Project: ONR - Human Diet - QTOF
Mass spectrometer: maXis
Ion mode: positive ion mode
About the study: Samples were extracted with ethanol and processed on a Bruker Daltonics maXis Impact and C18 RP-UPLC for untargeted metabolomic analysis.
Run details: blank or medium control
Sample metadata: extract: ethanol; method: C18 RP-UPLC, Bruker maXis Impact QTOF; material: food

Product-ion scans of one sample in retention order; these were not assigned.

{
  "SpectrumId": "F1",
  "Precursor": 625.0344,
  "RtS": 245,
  "peaks": [[393.971, 21], [475.993, 22], [477.989, 41], [540.006, 111], [558.016, 38], [622.029, 999], [623.032, 180]]
}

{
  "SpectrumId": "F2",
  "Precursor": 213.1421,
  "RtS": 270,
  "peaks": [[69.044, 60], [84.960, 111], [95.006, 73], [100.022, 43], [111.036, 350], [112.037, 58], [113.016, 252], [115.055, 36], [117.070, 43], [127.032, 132], [129.048, 999], [130.050, 87], [131.026, 147], [131.048, 73], [145.043, 259], [179.097, 100], [195.133, 129], [213.141, 86]]
}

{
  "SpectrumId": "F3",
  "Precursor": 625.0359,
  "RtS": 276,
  "peaks": [[393.971, 24], [475.994, 23], [477.989, 41], [540.006, 111], [558.017, 37], [622.029, 999], [623.032, 175]]
}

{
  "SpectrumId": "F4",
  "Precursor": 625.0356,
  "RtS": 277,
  "peaks": [[393.971, 25], [455.986, 22], [475.994, 26], [477.989, 42], [540.006, 109], [558.018, 37], [622.029, 999], [623.032, 189]]
}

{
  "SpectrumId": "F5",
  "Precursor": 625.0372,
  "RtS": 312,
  "peaks": [[393.970, 21], [475.994, 28], [477.990, 41], [540.006, 117], [558.016, 39], [622.029, 999], [623.031, 179]]
}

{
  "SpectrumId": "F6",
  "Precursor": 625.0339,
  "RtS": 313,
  "peaks": [[393.970, 23], [455.987, 22], [475.994, 25], [477.989, 45], [540.006, 115], [558.018, 36], [622.029, 999], [623.032, 185]]
}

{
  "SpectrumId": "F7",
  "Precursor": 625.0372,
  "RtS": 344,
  "peaks": [[393.972, 22], [475.994, 25], [477.989, 39], [540.006, 116], [558.016, 35], [622.029, 999], [623.031, 182]]
}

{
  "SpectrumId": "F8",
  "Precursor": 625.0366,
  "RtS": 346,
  "peaks": [[393.970, 25], [455.988, 22], [475.993, 25], [477.989, 45], [540.006, 120], [558.016, 35], [622.029, 999], [623.032, 187]]
}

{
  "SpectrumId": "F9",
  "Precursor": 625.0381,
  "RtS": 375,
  "peaks": [[393.971, 23], [455.987, 22], [475.994, 22], [477.989, 43], [540.006, 111], [558.017, 34], [622.029, 999], [623.032, 177]]
}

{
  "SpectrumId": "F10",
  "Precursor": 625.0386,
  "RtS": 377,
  "peaks": [[393.971, 23], [475.994, 23], [477.990, 42], [540.006, 109], [558.016, 38], [622.029, 999], [623.032, 176]]
}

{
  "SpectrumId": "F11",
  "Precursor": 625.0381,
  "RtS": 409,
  "peaks": [[393.971, 22], [455.987, 22], [475.994, 26], [477.990, 40], [540.006, 112], [558.016, 34], [622.029, 999], [623.031, 178]]
}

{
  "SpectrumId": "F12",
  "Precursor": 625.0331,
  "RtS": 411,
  "peaks": [[393.971, 24], [455.988, 21], [475.994, 23], [477.990, 40], [540.007, 110], [558.017, 34], [622.029, 999], [623.033, 178]]
}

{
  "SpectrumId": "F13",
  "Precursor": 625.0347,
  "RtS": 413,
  "peaks": [[393.972, 23], [475.994, 21], [477.990, 39], [540.007, 113], [558.018, 34], [622.029, 999], [623.032, 180]]
}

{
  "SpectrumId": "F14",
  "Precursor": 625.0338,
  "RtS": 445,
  "peaks": [[393.971, 22], [475.994, 25], [477.990, 44], [540.006, 112], [558.017, 35], [622.029, 999], [623.032, 177]]
}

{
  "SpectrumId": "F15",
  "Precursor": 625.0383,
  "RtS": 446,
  "peaks": [[393.971, 23], [455.988, 23], [475.994, 22], [477.990, 40], [540.006, 112], [558.018, 35], [622.029, 999], [623.032, 169]]
}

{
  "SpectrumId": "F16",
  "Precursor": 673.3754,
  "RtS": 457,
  "peaks": [[262.921, 19], [673.378, 999]]
}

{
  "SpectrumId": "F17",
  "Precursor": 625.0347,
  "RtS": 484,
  "peaks": [[393.972, 21], [455.988, 20], [475.995, 25], [477.990, 44], [540.006, 104], [558.016, 35], [622.029, 999], [623.032, 176]]
}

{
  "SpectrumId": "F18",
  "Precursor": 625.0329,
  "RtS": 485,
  "peaks": [[393.971, 24], [455.987, 23], [475.994, 25], [477.989, 41], [540.006, 115], [558.018, 38], [622.029, 999], [623.032, 180]]
}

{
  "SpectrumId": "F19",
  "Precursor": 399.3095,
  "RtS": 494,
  "peaks": [[115.959, 131], [283.260, 41], [311.294, 126], [399.307, 999]]
}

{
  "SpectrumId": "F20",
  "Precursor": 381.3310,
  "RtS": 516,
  "peaks": [[111.037, 156], [127.030, 142], [129.048, 182], [145.042, 95], [146.040, 61], [347.285, 53], [363.316, 180], [364.319, 99], [365.292, 70], [381.329, 999]]
}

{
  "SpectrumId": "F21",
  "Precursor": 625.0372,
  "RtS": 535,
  "peaks": [[393.971, 23], [455.988, 22], [475.994, 23], [477.989, 43], [540.006, 116], [558.017, 36], [622.029, 999], [623.031, 183]]
}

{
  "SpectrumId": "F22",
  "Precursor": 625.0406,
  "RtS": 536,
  "peaks": [[393.970, 25], [455.989, 22], [475.994, 26], [477.990, 42], [540.006, 112], [558.018, 37], [622.029, 999], [623.032, 172]]
}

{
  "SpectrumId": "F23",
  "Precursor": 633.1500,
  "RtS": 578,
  "peaks": [[147.066, 15], [179.066, 18], [223.065, 23], [224.062, 28], [225.056, 26], [281.052, 17], [283.047, 19], [285.010, 15], [287.010, 33], [299.066, 15], [301.062, 28], [311.287, 18], [355.074, 32], [356.069, 36], [357.068, 57], [361.022, 33], [631.469, 20], [633.151, 999]]
}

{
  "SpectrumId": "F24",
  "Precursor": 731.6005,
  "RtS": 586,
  "peaks": [[123.118, 31], [124.999, 35], [184.073, 999], [284.812, 31], [339.289, 79], [575.508, 36], [591.577, 49], [728.491, 136], [729.008, 116], [729.495, 49], [729.542, 32]]
}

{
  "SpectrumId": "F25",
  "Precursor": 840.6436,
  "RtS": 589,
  "peaks": [[146.981, 53], [184.074, 999], [185.075, 89], [207.998, 76], [393.293, 89], [653.547, 136], [654.552, 84], [654.608, 59], [655.570, 104], [656.568, 61], [657.578, 141], [658.585, 67], [659.589, 52], [778.608, 59], [837.625, 37], [837.678, 50], [838.692, 39], [840.647, 91]]
}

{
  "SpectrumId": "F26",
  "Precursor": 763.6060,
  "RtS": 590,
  "peaks": [[184.073, 837], [185.077, 57], [393.298, 999], [394.302, 253], [395.306, 34], [760.588, 33], [761.586, 28]]
}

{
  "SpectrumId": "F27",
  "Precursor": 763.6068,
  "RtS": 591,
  "peaks": [[184.073, 999], [185.077, 86], [393.298, 340], [394.300, 113], [760.583, 53], [761.580, 25]]
}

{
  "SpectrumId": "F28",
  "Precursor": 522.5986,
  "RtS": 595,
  "peaks": [[80.948, 36], [137.055, 35], [184.073, 75], [190.898, 31], [193.083, 34], [279.114, 32], [522.598, 999]]
}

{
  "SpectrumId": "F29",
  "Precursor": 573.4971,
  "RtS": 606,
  "peaks": [[123.040, 47], [173.076, 26], [184.890, 56], [209.081, 37], [239.096, 29], [284.812, 42], [517.398, 29], [571.468, 54], [573.496, 999]]
}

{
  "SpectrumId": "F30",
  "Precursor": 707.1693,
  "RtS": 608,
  "peaks": [[184.073, 14], [223.060, 14], [224.064, 22], [281.048, 21], [285.009, 17], [299.068, 26], [301.059, 14], [341.016, 15], [355.072, 35], [356.071, 35], [357.068, 36], [358.065, 18], [359.032, 15], [361.025, 16], [373.099, 14], [432.090, 12], [705.460, 12], [707.168, 999]]
}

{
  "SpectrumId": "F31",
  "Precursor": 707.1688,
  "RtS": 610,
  "peaks": [[223.068, 39], [293.209, 48], [356.071, 65], [357.067, 48], [411.209, 45], [704.414, 36], [705.444, 39], [705.490, 88], [707.169, 999]]
}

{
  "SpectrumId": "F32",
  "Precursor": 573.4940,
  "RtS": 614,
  "peaks": [[123.041, 63], [184.889, 37], [197.075, 54], [516.453, 34], [571.401, 37], [571.470, 130], [573.497, 999]]
}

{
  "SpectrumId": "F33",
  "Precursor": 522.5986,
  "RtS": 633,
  "peaks": [[123.042, 61], [158.962, 52], [181.082, 54], [184.073, 104], [184.885, 54], [190.900, 75], [293.174, 52], [298.352, 90], [321.161, 47], [519.317, 44], [519.347, 59], [522.600, 999]]
}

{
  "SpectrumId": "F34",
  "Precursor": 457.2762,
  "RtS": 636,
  "peaks": [[121.062, 61], [123.041, 68], [137.055, 63], [138.127, 62], [209.079, 77], [251.126, 51], [270.316, 100], [339.141, 59], [389.759, 49], [457.276, 999]]
}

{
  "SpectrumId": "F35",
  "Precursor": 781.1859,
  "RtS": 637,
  "peaks": [[146.980, 32], [184.074, 84], [223.064, 49], [225.060, 26], [281.049, 25], [285.009, 31], [287.007, 25], [299.066, 26], [301.061, 21], [355.067, 84], [356.070, 36], [357.071, 49], [359.028, 31], [360.032, 25], [361.025, 27], [373.099, 28], [431.085, 23], [781.187, 999]]
}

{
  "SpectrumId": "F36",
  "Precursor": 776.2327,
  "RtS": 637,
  "peaks": [[147.064, 86], [184.073, 590], [223.063, 254], [281.051, 195], [285.011, 196], [299.062, 288], [300.064, 105], [341.020, 92], [355.068, 999], [356.072, 331], [357.066, 138], [359.030, 270], [360.032, 116], [371.102, 307], [372.102, 119], [429.088, 228], [430.090, 100], [445.124, 87]]
}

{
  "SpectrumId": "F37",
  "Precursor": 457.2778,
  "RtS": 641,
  "peaks": [[123.039, 60], [166.126, 80], [184.133, 51], [209.079, 71], [225.113, 52], [270.317, 137], [295.151, 52], [325.159, 54], [408.420, 58], [455.225, 88], [457.278, 999]]
}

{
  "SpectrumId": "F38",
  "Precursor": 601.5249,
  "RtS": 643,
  "peaks": [[107.967, 45], [137.058, 47], [197.078, 92], [221.114, 42], [253.138, 47], [267.120, 46], [291.120, 42], [295.151, 47], [307.152, 40], [599.304, 47], [599.485, 78], [601.531, 999]]
}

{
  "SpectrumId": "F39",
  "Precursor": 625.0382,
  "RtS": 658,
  "peaks": [[393.971, 28], [475.995, 26], [477.990, 39], [540.006, 118], [558.017, 38], [622.029, 999], [623.032, 176]]
}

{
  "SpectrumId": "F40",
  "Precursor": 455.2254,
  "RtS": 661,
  "peaks": [[121.065, 323], [123.043, 514], [166.124, 525], [179.071, 225], [205.084, 332], [207.100, 309], [209.075, 699], [221.116, 263], [223.093, 277], [235.131, 248], [249.111, 294], [267.121, 364], [270.315, 999], [453.211, 248], [455.228, 286]]
}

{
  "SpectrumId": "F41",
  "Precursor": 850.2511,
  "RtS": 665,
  "peaks": [[149.044, 90], [223.066, 109], [239.094, 59], [281.050, 140], [285.010, 97], [299.064, 271], [341.019, 100], [355.070, 999], [356.071, 295], [357.065, 123], [359.031, 304], [360.030, 143], [371.101, 391], [372.105, 180], [429.088, 230], [430.092, 120], [431.089, 73], [445.118, 143]]
}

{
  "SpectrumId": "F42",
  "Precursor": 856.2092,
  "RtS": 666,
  "peaks": [[123.043, 50], [197.080, 56], [224.063, 55], [285.008, 80], [286.007, 84], [299.060, 75], [300.062, 68], [341.159, 49], [355.068, 123], [356.073, 102], [357.070, 272], [360.018, 64], [361.025, 87], [371.101, 108], [372.099, 91], [373.099, 51], [430.084, 58], [856.206, 999]]
}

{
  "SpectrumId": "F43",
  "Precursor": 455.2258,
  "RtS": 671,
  "peaks": [[123.043, 999], [137.056, 274], [138.127, 313], [163.071, 274], [165.052, 322], [179.069, 313], [193.080, 578], [209.079, 845], [223.091, 259], [237.110, 316], [267.124, 346], [270.317, 520], [307.151, 301], [313.166, 355], [323.146, 409], [453.210, 232], [453.272, 238], [455.232, 427]]
}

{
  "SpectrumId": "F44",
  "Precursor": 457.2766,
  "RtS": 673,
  "peaks": [[137.053, 36], [138.126, 38], [179.069, 56], [183.063, 44], [193.082, 34], [197.079, 54], [209.080, 62], [223.092, 33], [237.111, 74], [255.120, 41], [267.121, 62], [270.315, 71], [271.317, 43], [295.148, 34], [455.231, 62], [455.325, 52], [455.376, 44], [457.277, 999]]
}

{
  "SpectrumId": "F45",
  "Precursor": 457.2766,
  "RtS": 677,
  "peaks": [[123.041, 66], [137.056, 27], [138.125, 37], [165.054, 27], [177.088, 33], [181.085, 47], [183.066, 39], [184.133, 33], [197.077, 38], [209.076, 52], [223.097, 38], [237.107, 29], [253.106, 36], [267.117, 27], [269.136, 33], [455.277, 73], [455.342, 36], [457.276, 999]]
}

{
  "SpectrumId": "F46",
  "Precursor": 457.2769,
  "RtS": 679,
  "peaks": [[121.100, 26], [123.043, 72], [137.056, 34], [153.051, 26], [163.073, 37], [181.084, 85], [183.064, 39], [197.075, 45], [209.081, 28], [237.106, 34], [256.126, 31], [289.144, 26], [311.153, 33], [455.187, 35], [455.254, 26], [455.333, 42], [457.278, 999]]
}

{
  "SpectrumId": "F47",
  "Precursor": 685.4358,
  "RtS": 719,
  "peaks": [[685.282, 5], [685.436, 999]]
}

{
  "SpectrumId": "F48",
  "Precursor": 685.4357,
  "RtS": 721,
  "peaks": [[685.436, 999]]
}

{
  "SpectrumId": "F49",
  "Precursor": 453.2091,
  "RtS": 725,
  "peaks": [[123.043, 558], [137.061, 308], [179.067, 496], [191.028, 308], [193.087, 449], [195.100, 367], [209.081, 359], [223.097, 316], [225.077, 320], [235.130, 394], [237.104, 449], [267.124, 597], [323.145, 316], [392.208, 347], [393.226, 363], [451.183, 320], [451.230, 999], [453.214, 722]]
}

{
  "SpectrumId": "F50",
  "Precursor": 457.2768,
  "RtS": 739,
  "peaks": [[121.058, 27], [123.041, 60], [141.990, 30], [181.084, 63], [183.062, 34], [197.078, 40], [210.079, 29], [255.118, 47], [455.220, 46], [455.268, 28], [457.279, 999]]
}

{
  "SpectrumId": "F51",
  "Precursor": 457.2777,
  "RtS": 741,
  "peaks": [[101.072, 27], [123.044, 71], [137.059, 42], [163.073, 42], [193.084, 27], [197.073, 43], [205.050, 27], [223.093, 25], [267.119, 28], [269.135, 35], [295.154, 39], [323.148, 54], [387.205, 29], [455.231, 59], [455.276, 28], [455.340, 51], [457.277, 999]]
}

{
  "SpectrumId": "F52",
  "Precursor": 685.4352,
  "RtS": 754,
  "peaks": [[107.966, 63], [125.019, 62], [193.083, 50], [195.101, 58], [197.081, 73], [223.094, 64], [226.953, 69], [265.108, 47], [277.144, 47], [297.134, 50], [311.148, 51], [329.157, 46], [379.145, 51], [381.190, 60], [683.364, 46], [683.427, 89], [683.643, 83], [685.434, 999]]
}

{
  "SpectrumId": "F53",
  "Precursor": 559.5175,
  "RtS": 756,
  "peaks": [[123.042, 80], [158.963, 43], [179.068, 36], [211.094, 39], [223.098, 36], [251.123, 39], [255.115, 49], [265.101, 45], [283.115, 56], [293.176, 37], [309.170, 36], [357.149, 37], [421.224, 37], [557.260, 42], [557.335, 61], [557.448, 103], [557.487, 89], [559.517, 999]]
}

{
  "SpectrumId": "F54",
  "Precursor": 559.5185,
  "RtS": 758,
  "peaks": [[123.040, 53], [139.072, 40], [158.963, 36], [181.080, 50], [184.892, 41], [195.098, 65], [197.080, 41], [209.080, 35], [237.103, 41], [269.135, 38], [295.148, 44], [311.150, 33], [557.254, 36], [557.296, 61], [557.418, 77], [559.516, 999]]
}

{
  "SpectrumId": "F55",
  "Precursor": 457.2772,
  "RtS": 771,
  "peaks": [[123.041, 87], [177.089, 26], [181.083, 45], [183.062, 31], [184.980, 24], [197.078, 42], [209.076, 30], [223.097, 42], [255.119, 40], [267.118, 51], [269.133, 27], [271.116, 27], [281.130, 34], [317.172, 25], [325.171, 26], [455.227, 38], [457.278, 999]]
}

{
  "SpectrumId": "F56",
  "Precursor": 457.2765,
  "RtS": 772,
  "peaks": [[123.043, 45], [153.091, 30], [181.083, 74], [193.083, 31], [195.099, 26], [197.078, 27], [209.078, 60], [237.114, 35], [253.108, 26], [255.120, 36], [267.123, 36], [313.163, 25], [318.997, 28], [455.230, 48], [457.276, 999]]
}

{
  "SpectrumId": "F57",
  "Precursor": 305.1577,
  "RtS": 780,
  "peaks": [[91.054, 34], [212.237, 36], [303.139, 134], [305.157, 999]]
}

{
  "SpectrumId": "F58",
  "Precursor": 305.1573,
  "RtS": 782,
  "peaks": [[212.240, 40], [249.110, 29], [303.144, 164], [305.157, 999]]
}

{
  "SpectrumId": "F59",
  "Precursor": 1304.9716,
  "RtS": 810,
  "peaks": [[602.025, 29], [622.024, 54], [681.944, 28], [683.963, 140], [685.951, 105], [686.942, 24], [686.989, 27], [701.963, 999], [702.967, 152], [703.961, 474], [704.958, 78], [705.967, 27], [711.956, 215], [713.957, 103], [714.947, 24], [1304.969, 232]]
}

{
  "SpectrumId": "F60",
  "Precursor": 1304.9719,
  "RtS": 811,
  "peaks": [[622.029, 57], [681.954, 26], [683.953, 226], [684.955, 39], [685.950, 103], [701.961, 999], [702.965, 164], [703.958, 405], [704.969, 52], [711.888, 25], [711.957, 132], [712.949, 25], [713.951, 58], [1304.981, 186]]
}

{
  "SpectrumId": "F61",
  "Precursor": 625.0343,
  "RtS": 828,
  "peaks": [[393.972, 24], [455.988, 21], [475.993, 24], [477.989, 41], [540.006, 110], [558.017, 34], [622.029, 999], [623.032, 177]]
}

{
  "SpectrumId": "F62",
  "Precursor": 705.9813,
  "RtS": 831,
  "peaks": [[602.016, 211], [604.015, 55], [622.016, 67], [644.009, 999], [645.018, 142], [646.011, 61], [685.962, 62], [705.978, 341]]
}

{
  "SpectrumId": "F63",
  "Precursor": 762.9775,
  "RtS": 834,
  "peaks": [[140.068, 999], [141.074, 68], [477.991, 76], [518.008, 64], [540.016, 131], [602.022, 385], [622.022, 73], [644.009, 116], [676.963, 63], [677.964, 577], [678.975, 121], [695.973, 520], [696.971, 127], [701.961, 66], [721.952, 430], [722.956, 81], [739.962, 360], [740.962, 111]]
}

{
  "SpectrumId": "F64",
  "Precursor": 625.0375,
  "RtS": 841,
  "peaks": [[393.971, 27], [455.988, 23], [475.994, 23], [477.989, 43], [540.007, 112], [558.017, 37], [622.029, 999], [623.032, 189]]
}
